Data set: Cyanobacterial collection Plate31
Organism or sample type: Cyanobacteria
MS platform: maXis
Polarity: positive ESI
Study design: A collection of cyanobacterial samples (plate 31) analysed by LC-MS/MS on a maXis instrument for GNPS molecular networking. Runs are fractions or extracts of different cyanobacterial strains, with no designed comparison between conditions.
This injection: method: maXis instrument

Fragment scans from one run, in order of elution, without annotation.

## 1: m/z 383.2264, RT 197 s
Product m/z    rel. int.
=============================
80.9913        46
83.8933        42
121.1027       57
140.9162       44
156.9927       42
159.0793       45
174.0135       50
181.1045       40
197.0893       43
201.9582       41
203.1041       999
204.1074       154
205.1153       34
205.1438       55
220.8139       43
221.1168       48
221.1423       48
222.1319       46
223.0821       43
224.2612       33
234.1339       44
245.1225       39
320.2228       42
323.8980       37
342.8906       42
343.0282       38
343.1118       42
343.2076       41
375.0970       44
376.2117       41

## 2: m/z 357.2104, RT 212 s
Product m/z    rel. int.
=============================
78.9056        407
80.0091        523
99.8607        534
105.0712       534
107.0871       407
127.0591       546
129.0644       999
137.0518       627
141.0791       500
148.1049       476
152.0519       546
161.1644       523
164.0550       430
166.0685       976
170.8460       418
175.1178       534
186.9684       604
197.1338       465
213.1624       627
245.0830       372
279.0411       546
290.8221       476
311.1815       372
316.9297       767
317.1636       964
331.2205       500
335.1693       732
339.2479       476
340.2457       476
340.9215       569

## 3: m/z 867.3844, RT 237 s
Product m/z    rel. int.
=============================
222.9151       72
226.9554       82
239.1419       72
305.9677       102
399.7604       70
437.2001       52
439.3070       74
453.1641       999
453.2482       82
454.1638       301
455.1680       171
456.1588       86
578.7342       88
655.0998       80
703.1130       84

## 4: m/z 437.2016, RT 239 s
Product m/z    rel. int.
=============================
102.9427       180
124.9965       163
136.8627       193
187.0740       226
191.1051       140
192.0914       150
213.0571       166
218.1168       173
219.0599       173
219.1483       173
220.7776       156
220.9273       176
222.9208       140
222.9416       156
222.9713       147
239.1598       999
240.1684       356
258.8928       140
262.8039       140
262.9555       166
277.8978       180
283.1377       173
291.1063       156
302.1430       176
303.1273       160
308.8775       156
326.7118       143
338.1261       143
358.7533       143
362.6541       163
363.1659       147
370.8714       153
394.1017       140
409.0731       170
432.5252       140
435.2197       160

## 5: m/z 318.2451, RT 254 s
Product m/z    rel. int.
=============================
67.0089        66
103.9691       45
108.1378       75
109.1023       58
127.0051       62
131.9211       47
131.9485       57
135.0875       47
156.9748       51
168.1097       67
173.0169       63
180.9568       58
184.0352       46
202.9205       43
226.1209       66
228.1185       68
237.1548       52
239.1606       999
240.1700       222
242.1738       45
302.2160       50
316.1537       47
316.2280       53
316.2846       48

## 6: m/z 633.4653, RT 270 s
Product m/z    rel. int.
=============================
106.0246       57
120.0447       64
125.9396       63
135.0089       62
170.0246       77
174.0839       52
188.1455       69
189.1104       69
197.1111       57
202.1189       76
205.2604       60
226.9483       64
236.0038       69
290.3465       63
301.1443       70
315.0893       62
318.9588       64
320.8419       64
322.2766       53
325.1734       64
327.1791       57
328.1918       903
328.2268       999
329.1901       238
329.2269       293
330.2008       66
331.1908       53
339.2912       73
355.1627       69
356.1010       60
385.8644       57
401.3177       56
414.2972       53
415.2918       53
490.9525       63
561.8669       54

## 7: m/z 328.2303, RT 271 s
Product m/z    rel. int.
=============================
61.0324        728
70.9140        613
106.0219       599
121.0499       713
124.1083       599
135.9379       599
139.0345       542
142.0935       770
146.0844       656
174.0998       728
175.8188       571
179.1756       571
189.0640       642
197.1084       742
209.9836       856
216.1860       542
218.1158       870
219.1133       656
221.1090       713
223.1679       556
229.1146       571
236.7781       542
247.0483       671
251.2094       699
258.7773       799
266.7520       799
267.0999       999
268.7581       642
282.2347       613
284.6875       585
285.1007       742
285.2805       556
286.2107       571
293.9355       556
303.1580       599
326.1722       585

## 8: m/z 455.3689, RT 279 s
Product m/z    rel. int.
=============================
79.0082        60
177.8702       67
182.8630       65
222.1832       245
223.1838       72
225.1140       81
240.0944       71
241.1812       74
256.1682       999
257.1690       279
257.9204       76
258.1570       65
274.0800       64
312.2596       77
318.1356       64
318.9135       65
324.2239       59
351.1804       89
376.9879       76
396.1405       72
413.2634       60
414.2689       87
435.3832       65
453.4314       65

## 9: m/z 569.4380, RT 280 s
Product m/z    rel. int.
=============================
128.9528       40
158.9638       36
161.9613       40
186.8352       42
221.1481       45
226.9451       39
239.1609       53
247.0831       45
248.8507       36
256.1646       94
257.1730       40
263.1496       32
270.3203       36
273.2733       35
274.1360       37
280.1927       52
318.2363       69
328.1850       51
332.2277       80
333.2193       46
334.2302       79
335.1913       43
335.2459       52
336.1758       45
336.2502       999
337.1019       106
337.2523       294
338.2614       45
340.2054       51
341.2120       42
348.9907       49
409.1469       48
415.2969       56
527.8071       36
529.8483       37
567.7616       37

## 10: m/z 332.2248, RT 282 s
Product m/z    rel. int.
=============================
119.0897       60
140.1495       51
162.1033       63
165.1558       60
196.7961       55
211.0786       57
222.1855       53
230.8870       67
234.1887       127
238.1681       61
256.1690       999
256.8559       37
257.1698       156
273.9551       79
285.1485       53
295.8981       57
307.1151       60
310.1747       48
313.1680       78
316.9762       56
329.2643       51
330.2329       71
332.2213       146

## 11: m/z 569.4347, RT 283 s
Product m/z    rel. int.
=============================
101.1016       35
119.0787       40
149.9660       30
164.9177       30
180.8580       33
211.0869       34
221.1438       38
226.9493       35
239.1977       33
246.0985       33
251.2108       31
252.2718       29
270.0585       30
308.7455       35
309.9041       36
315.1676       31
318.2466       33
322.8741       36
332.2210       34
333.2284       54
334.2455       34
336.1684       38
336.2519       999
336.3545       30
336.9497       32
337.1182       46
337.2567       242
338.1051       61
338.2577       130
339.1672       42
339.2332       30
416.2422       33
423.8370       29
459.8530       33
499.9951       45
566.2591       36

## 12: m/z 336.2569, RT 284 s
Product m/z    rel. int.
=============================
97.8521        199
103.0701       273
104.0381       307
127.0342       204
131.0880       278
167.1460       261
169.9831       284
181.0612       290
194.1330       187
215.1016       216
218.8776       284
223.7449       261
240.1525       227
242.9208       318
256.1646       999
257.1741       148
276.7679       227
277.1621       261
289.9669       199
298.1575       255
312.9521       295
318.2340       403

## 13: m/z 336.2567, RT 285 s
Product m/z    rel. int.
=============================
114.9557       213
115.9758       218
149.1357       191
149.1819       223
176.0878       298
180.9888       260
213.8394       292
215.1423       186
238.1180       250
242.7531       239
255.1718       186
256.1627       999
257.1654       414
258.2905       213
258.7673       197
292.9736       292
294.9185       207
331.8465       197
334.2036       202

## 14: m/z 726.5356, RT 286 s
Product m/z    rel. int.
=============================
46.0072        57
134.9972       63
148.9194       63
158.9507       74
221.1410       69
226.9564       85
292.7216       57
310.1381       68
318.2304       58
323.1809       94
335.1648       55
336.2485       999
337.0982       53
337.2579       363
338.1152       82
338.2671       127
343.2212       57
353.2410       75
413.2524       138
439.8073       91
490.7935       74
540.9818       57
547.4352       58
623.2815       79
674.5421       69
678.0563       66

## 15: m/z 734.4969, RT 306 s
Product m/z    rel. int.
=============================
160.0670       83
182.9998       85
200.0699       87
211.0750       81
211.1125       115
229.0843       85
267.1322       93
280.9320       93
285.1677       133
291.1321       83
292.1296       83
294.1468       91
313.1880       79
321.1450       81
326.9416       107
336.0853       113
336.2485       999
337.2519       280
338.2599       159
352.2283       79
358.2366       87
360.6749       87
373.1365       87
392.1915       99
392.2276       81
413.2624       83
418.2370       95
420.2057       135
421.2297       369
422.2431       85
423.1639       83
454.3207       75
492.2366       91
571.2749       77
687.4557       133
688.4536       107

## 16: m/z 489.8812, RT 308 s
Product m/z    rel. int.
=============================
117.0050       108
142.0878       153
193.0862       157
200.0602       135
202.9973       125
221.1124       110
232.0794       115
238.1465       286
243.1600       99
247.1488       236
252.1560       569
256.1557       391
261.1663       260
279.1772       106
287.6918       116
288.6910       106
289.1950       106
296.3119       115
297.2497       115
306.2257       136
310.1609       120
315.2308       792
315.7340       386
316.2372       231
324.1089       110
324.2362       812
324.7343       344
325.2400       165
333.2433       999
333.7438       409
334.2021       126
334.2343       189
335.2439       133
337.2768       179
352.2141       251
370.2200       104

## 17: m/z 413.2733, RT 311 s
Product m/z    rel. int.
=============================
112.9671       22
121.0717       36
133.0664       23
153.9943       24
188.1509       26
188.9653       24
203.0990       28
206.1195       22
215.1423       23
217.0323       27
221.1387       24
229.0842       22
247.1075       28
264.1572       24
269.0841       24
272.0665       23
273.1311       25
281.1322       26
282.0372       22
290.9062       35
292.7728       23
294.0307       28
296.2462       24
297.1101       32
302.7904       22
313.1703       30
318.2323       39
320.9559       23
333.2234       26
336.2503       999
337.2527       305
338.2634       79
352.1868       23
370.1821       26
371.1570       22
396.9518       35

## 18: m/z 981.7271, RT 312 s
Product m/z    rel. int.
=============================
160.0695       408
162.8003       108
167.8465       108
192.8840       112
228.1125       158
231.0827       112
245.0688       106
266.9012       112
269.1051       146
269.1549       103
287.1591       165
309.1402       106
336.2480       589
337.1735       674
338.1729       137
352.2154       368
355.1782       475
357.1483       199
358.2235       120
359.2475       120
370.0557       106
370.2256       401
374.2213       114
467.3218       177
468.3184       190
485.3285       110
665.3854       106
665.4821       391
666.4799       412
668.4440       999
669.4418       401
670.4081       258
670.4969       137
671.4830       416
672.4995       224
683.3738       112

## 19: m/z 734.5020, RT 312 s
Product m/z    rel. int.
=============================
88.8946        101
155.0531       85
160.0668       73
222.0304       54
245.0999       60
251.0715       54
258.7962       54
263.1042       62
271.1252       57
271.8236       56
275.1307       60
291.1307       59
292.2350       60
295.2674       77
297.1422       56
327.1574       62
336.1093       71
336.2508       999
337.2513       278
338.1776       63
361.1713       77
392.1924       128
396.1592       57
410.2295       59
420.1933       56
420.2668       73
421.2194       116
422.2211       91
422.2513       63
424.2551       59
491.3097       60
494.2653       56
587.2924       57
665.4808       59
671.4600       65
687.4594       115

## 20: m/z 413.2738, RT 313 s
Product m/z    rel. int.
=============================
95.0805        21
101.9237       33
126.9761       25
145.0592       23
157.1047       23
170.0534       25
186.1447       29
189.0040       27
212.0422       21
222.1525       21
226.0284       25
227.1609       29
240.0727       24
242.9987       21
252.0252       28
254.9944       22
260.1335       21
263.7799       31
288.0759       21
295.7469       22
295.8154       21
297.1622       23
301.1276       21
324.2308       23
325.2458       29
336.0005       21
336.2512       999
337.2550       233
338.2573       56
346.1373       22
349.2173       21
352.1823       40
379.2516       25
396.1890       26
411.2427       26
413.2679       118

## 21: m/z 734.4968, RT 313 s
Product m/z    rel. int.
=============================
60.8895        57
146.0292       67
149.1336       93
160.0690       134
238.1124       57
239.1515       61
265.7975       71
291.1361       92
292.1369       58
293.1456       62
309.1480       62
311.9043       60
324.7399       71
334.2517       57
336.2521       999
337.2601       141
338.2596       71
352.2177       60
358.2281       106
359.1464       77
361.1743       108
392.2155       57
408.2334       113
418.2256       58
420.2020       90
421.1330       70
421.2305       195
422.2224       106
426.2126       57
493.2713       73
576.1238       74
621.9670       67
685.4474       73
687.2567       58
687.4539       151
688.4587       80

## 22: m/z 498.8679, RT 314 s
Product m/z    rel. int.
=============================
147.1643       85
198.0319       81
228.0558       78
234.1586       81
240.0790       100
260.0439       83
260.1562       92
266.0768       90
272.1310       100
274.0635       85
278.2501       94
283.1354       92
286.1068       87
296.2589       999
297.2636       194
303.1447       90
308.0956       79
315.2320       105
323.2184       157
324.1738       79
324.2165       166
324.7275       111
325.2030       98
329.1773       81
332.7146       83
336.2530       227
340.7270       102
345.2347       87
350.1953       78
381.1512       90
398.2228       87
431.2606       85
454.1607       83
464.3712       94
484.2957       100
497.2312       87

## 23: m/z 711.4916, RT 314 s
Product m/z    rel. int.
=============================
110.0400       107
172.0578       98
182.0445       92
190.0743       112
237.1190       148
256.1400       185
270.0914       83
273.1286       87
286.1174       89
287.1620       400
305.1786       103
329.2171       121
334.2014       273
336.2544       232
337.2532       192
352.1595       87
352.2139       704
354.2424       85
370.2257       201
374.2263       92
377.0111       112
379.1550       92
388.2453       96
397.2068       92
398.2332       85
401.2615       125
403.2507       87
449.2963       87
467.3167       199
561.9014       96
653.7827       107
665.4766       999
666.4807       537
667.6203       85
668.4793       101
709.3616       85

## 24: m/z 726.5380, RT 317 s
Product m/z    rel. int.
=============================
89.0562        54
210.9161       42
221.1567       52
254.0543       42
269.1726       43
301.1429       42
302.1645       53
318.2380       43
334.2127       44
336.2496       999
337.2489       239
338.2570       103
348.1467       47
352.2143       46
370.2241       110
397.1981       44
409.2536       51
410.2479       47
412.0862       43
413.1737       43
413.2658       95
414.2708       62
461.2320       46
465.2843       57
467.3184       49
477.6779       42
489.8511       42
496.1082       49
572.3842       55
592.3966       49
665.3635       46
665.4783       43
666.4684       44
667.5085       48
677.4719       46
683.4433       47

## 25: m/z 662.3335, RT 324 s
Product m/z    rel. int.
=============================
80.8693        63
109.1004       62
136.9118       66
160.0719       47
170.9887       50
261.8114       52
287.1642       50
292.2589       62
313.1388       52
314.7891       50
318.2378       53
336.0255       55
336.1277       63
336.2493       999
337.2516       165
338.2695       50
343.2292       53
346.2498       55
347.2229       106
348.2448       52
349.2614       47
350.2289       108
351.1833       55
352.0319       61
352.2290       373
353.2262       124
440.1918       55
462.2282       59
468.3198       47
495.2660       52
508.8579       59
537.3223       51
600.4017       61
626.0427       49
636.3679       55
660.4337       55

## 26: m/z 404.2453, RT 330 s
Product m/z    rel. int.
=============================
156.0164       72
160.0688       61
167.0432       83
182.1664       62
185.0844       72
208.1362       64
220.9467       50
229.0755       64
245.1470       69
262.0726       58
276.9901       49
293.2093       53
318.2322       61
324.7541       71
336.2507       999
337.2572       267
338.2184       50
338.2532       62
342.1791       54
367.1790       49
371.2179       47
390.2203       52
396.7026       47
402.2069       54

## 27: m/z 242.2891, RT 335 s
Product m/z    rel. int.
=============================
50.9429        469
81.0180        481
126.9603       567
132.0378       555
163.1538       555
173.1637       666
174.9939       543
181.1605       999
182.1638       703
189.0176       444
199.1732       617
200.1660       543
201.0934       592
210.1135       493
225.1077       567

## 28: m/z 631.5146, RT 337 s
Product m/z    rel. int.
=============================
152.8681       80
161.0810       76
217.1207       78
220.9380       83
241.7501       87
243.2781       74
244.9074       89
282.9142       121
296.2523       55
296.9393       144
315.1995       85
317.1747       76
318.2394       159
319.2327       51
320.2048       99
320.2324       99
321.2705       125
325.2423       76
333.1974       97
336.2510       999
337.2465       63
338.2589       186
420.2188       74
464.6927       97
510.1212       87
628.4015       93

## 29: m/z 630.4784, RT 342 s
Product m/z    rel. int.
=============================
55.8976        23
159.0739       20
205.1237       24
243.9518       22
252.1103       22
270.2577       22
272.1981       24
289.0256       22
295.8630       22
299.0449       21
317.2052       106
318.2074       49
318.2382       55
319.2232       39
319.2526       38
324.2054       22
336.0900       23
336.2505       999
337.2557       169
338.2594       37
339.1237       20
339.2694       21
413.2424       22

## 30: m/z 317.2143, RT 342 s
Product m/z    rel. int.
=============================
97.0917        586
112.9186       466
121.0368       493
123.1147       466
127.0499       586
128.1696       480
142.0839       453
143.1359       812
177.0904       466
179.0743       640
190.9597       466
200.9352       652
205.0838       666
205.7855       533
237.1426       466
237.1886       999
239.1205       520
239.1600       692
257.1566       600
259.1039       493
289.0763       533
293.1648       546
296.2597       453
297.2666       772
298.2676       612
299.2204       466
301.9601       626
315.1734       640
315.2873       573

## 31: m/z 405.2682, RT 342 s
Product m/z    rel. int.
=============================
107.0396       39
112.0489       32
142.0521       32
156.0710       33
171.0669       44
177.1222       32
177.8009       32
200.9098       35
202.0907       34
207.1181       28
211.0520       36
226.9417       33
243.0232       40
245.1812       34
261.7310       36
277.1125       30
278.1205       32
293.1300       43
294.1060       34
311.2049       29
318.2395       27
319.2150       28
335.2709       32
336.2458       201
337.2491       76
341.1452       34
343.2216       25
347.7123       32
351.3252       32
379.8831       32
383.1719       40
387.1950       41
390.2753       33
402.0159       40
403.2497       28
405.2621       999

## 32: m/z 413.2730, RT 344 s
Product m/z    rel. int.
=============================
49.9056        84
152.0544       88
153.0451       74
189.8310       76
200.0222       82
204.0306       78
208.0258       121
212.0681       102
218.1922       72
246.0577       74
296.0856       112
297.2579       90
297.8141       94
301.1384       106
318.2291       84
320.2150       84
335.2308       125
335.7375       76
336.2511       999
337.2483       108
338.2544       84
365.2023       78
365.6931       92
371.1631       78
372.1607       90
396.1909       67
396.2001       61
410.2057       86
410.2944       76

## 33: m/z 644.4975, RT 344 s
Product m/z    rel. int.
=============================
61.9595        41
127.0320       59
221.1485       41
225.1733       64
237.8266       47
244.1477       42
247.9030       45
263.1819       53
269.2379       51
270.0974       42
288.9275       54
292.9468       54
313.2481       47
316.2104       55
317.2047       195
318.1847       45
318.2332       75
319.1830       45
321.8803       47
329.2381       41
331.1910       45
332.0790       47
333.1775       41
333.7531       53
336.2506       999
337.2531       89
346.0925       68
350.2656       914
351.2660       210
351.3177       65
352.2208       119
352.2725       125
355.2005       59
361.2361       63
363.2462       60
372.1840       52

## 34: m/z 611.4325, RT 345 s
Product m/z    rel. int.
=============================
83.0730        41
121.1047       35
133.1056       44
142.0854       46
164.1160       36
180.1599       48
214.8041       36
220.9347       36
223.0906       44
235.8175       46
241.1344       44
277.1821       37
281.1425       37
286.9721       36
287.8055       38
288.1601       38
296.2589       117
297.2525       65
301.0893       36
302.1400       39
302.2300       35
307.0968       41
317.2085       999
317.8617       36
318.0853       75
318.1101       39
318.2113       197
320.2150       48
322.2446       38
335.2308       36
336.2575       77
337.2380       38
414.2651       40
448.1656       36
496.9108       37
531.3925       36

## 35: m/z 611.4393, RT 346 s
Product m/z    rel. int.
=============================
79.9325        32
83.0259        55
118.9744       36
121.1113       41
142.0808       33
170.1728       36
183.9113       36
204.1331       43
223.1651       50
226.9449       36
237.7654       41
269.9734       35
273.1843       36
282.8472       40
294.9431       41
296.2576       186
301.2023       36
316.2213       32
317.0960       33
317.2082       999
317.2609       43
318.2127       301
319.2351       33
320.0871       44
336.1719       32
336.2458       84
343.2146       37
350.2744       47
352.2177       39
361.2238       35
405.1629       35
430.9218       32
448.2418       34
466.2210       39
554.7857       42
563.1470       34

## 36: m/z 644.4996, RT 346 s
Product m/z    rel. int.
=============================
185.0331       22
202.0938       22
221.1539       32
221.9448       25
222.1643       26
239.2808       23
282.2216       21
300.7443       23
314.7437       29
317.2108       84
318.2157       45
319.2438       27
330.3263       32
332.2655       33
334.2291       40
334.9506       26
336.2496       475
338.2478       21
339.6584       28
344.9090       25
349.0685       21
350.0881       24
350.1620       22
350.2654       999
350.3444       27
351.2073       51
351.2689       214
351.7274       27
352.2334       34
352.2763       92
354.2263       28
361.2289       51
413.2590       26
499.2520       24
569.8116       23
595.0697       24

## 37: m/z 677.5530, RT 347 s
Product m/z    rel. int.
=============================
61.0527        33
111.1282       34
148.8324       34
150.1269       35
194.1053       27
214.1019       31
218.0836       26
220.9409       32
221.1551       30
226.9498       28
228.8498       26
231.0106       26
260.7567       36
265.1878       30
273.0857       28
315.1923       28
330.9596       34
332.2587       36
336.2552       46
350.2661       499
351.2679       201
352.2147       28
352.2696       47
361.1651       26
361.2342       999
361.4433       31
362.2375       360
363.0986       32
363.2370       49
367.2326       29
367.2593       26
380.1785       42
407.2930       34
482.2915       26
509.8693       28
549.8093       27

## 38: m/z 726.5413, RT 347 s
Product m/z    rel. int.
=============================
90.8741        94
110.1276       65
156.0712       105
175.9404       69
213.0141       73
221.1550       88
233.1268       69
261.1489       103
287.0904       67
298.1579       97
298.7872       82
330.8945       99
336.2508       999
337.2521       419
338.2659       56
339.1896       77
350.2617       86
351.2771       65
359.2407       75
361.2320       99
397.2184       84
399.2513       79
409.2312       77
410.2439       133
413.2565       123
414.1699       82
414.2631       71
415.1507       82
450.0091       73
508.2259       82
594.3709       75
594.8610       69
618.8094       80
644.7858       75
708.0093       71
724.7994       88

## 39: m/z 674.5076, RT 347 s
Product m/z    rel. int.
=============================
89.0581        34
160.0660       31
184.7760       32
195.0714       34
198.0430       47
204.0393       42
212.2625       37
240.0449       44
244.0920       40
246.2172       40
248.9981       36
261.1071       43
263.1693       48
280.8825       40
298.0205       43
308.6860       49
328.9279       34
331.1805       41
336.2540       122
350.2661       999
350.3489       33
351.2668       271
353.0735       31
358.1259       38
361.2361       987
361.4176       33
362.2364       237
363.2402       43
405.2711       45
422.3387       33
425.2271       44
429.2627       41
429.8938       39
474.2699       42
659.3815       33
672.4777       33

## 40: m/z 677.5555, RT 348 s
Product m/z    rel. int.
=============================
88.9548        26
121.8681       23
179.1064       23
210.8382       23
221.1578       28
226.9538       22
228.9520       29
258.7101       32
263.1659       22
289.9231       24
292.2218       25
305.2373       24
319.2472       27
322.2162       24
326.9383       22
332.0103       28
336.2496       42
337.2567       21
343.1223       24
344.0999       23
350.2656       999
351.2697       309
352.2219       27
352.2641       46
354.2186       22
354.2486       22
354.7074       24
358.2491       23
361.2354       299
362.2380       102
363.2409       32
366.1363       38
366.2454       34
395.7795       22
428.1910       27
476.2003       32
